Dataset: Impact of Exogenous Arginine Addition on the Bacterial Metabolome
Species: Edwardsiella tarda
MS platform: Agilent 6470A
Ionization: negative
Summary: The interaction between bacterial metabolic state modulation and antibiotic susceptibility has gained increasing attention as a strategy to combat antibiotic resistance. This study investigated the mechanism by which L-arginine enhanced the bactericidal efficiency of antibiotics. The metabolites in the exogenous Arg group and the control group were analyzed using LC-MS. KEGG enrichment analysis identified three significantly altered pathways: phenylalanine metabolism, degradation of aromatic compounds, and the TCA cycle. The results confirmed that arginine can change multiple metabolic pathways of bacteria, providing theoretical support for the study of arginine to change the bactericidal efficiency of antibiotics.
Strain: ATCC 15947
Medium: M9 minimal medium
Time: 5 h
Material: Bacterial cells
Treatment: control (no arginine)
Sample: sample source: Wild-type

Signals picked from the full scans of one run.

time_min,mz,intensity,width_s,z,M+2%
8.28,212.3816,8.8e5,5,-,-
8.29,421.6597,3.5e6,3,-,-
8.29,498.2837,2.2e6,4,-,-
8.29,466.2555,1.5e6,4,-,-
8.29,735.3236,1.4e6,8,-,-
8.29,426.6583,1.0e6,5,-,-
8.29,136.8903,9.1e5,3,-,-
8.30,510.2826,2.2e6,5,-,-
8.30,423.6725,1.7e6,3,-,-
8.30,591.3062,1.3e6,5,-,-
8.30,425.1963,1.1e6,4,-,-
8.30,863.5182,9.2e5,2,-,-
8.30,861.5035,7.1e5,3,-,-
8.30,509.2218,1.8e6,7,-,-
8.30,224.8451,1.3e6,6,-,-
8.30,862.4867,1.2e6,6,-,-
8.30,1011.5568,8.7e5,4,-,-
8.31,424.3200,2.4e6,6,2,-
8.31,962.5499,1.7e6,6,-,-
8.31,424.1555,1.7e6,5,-,-
8.31,121.0281,1.3e6,27,-,-
8.31,636.2549,1.2e6,6,-,-
8.31,365.1639,1.2e6,6,-,-
8.31,134.3235,8.2e5,11,-,-
8.32,500.2768,6.6e6,5,1,-
8.32,424.4176,5.9e6,3,1,-
8.32,608.2956,1.5e6,4,-,-
8.32,1004.5235,7.1e5,3,-,-
8.32,483.2073,7.1e5,4,-,-
8.32,544.2670,4.8e6,6,1,-
8.32,311.1835,1.8e6,3,-,-
8.32,481.2681,1.7e6,5,1,-
8.32,622.1907,1.0e6,4,-,-
8.33,628.2090,5.5e6,4,-,-
8.33,696.1964,2.0e6,4,-,-
8.33,521.2990,1.4e6,7,1,-
8.33,764.1854,1.1e6,4,-,-
8.34,494.2870,1.8e6,4,-,-
8.35,543.3193,4.3e6,5,1,-
8.35,477.2728,3.7e6,5,1,-
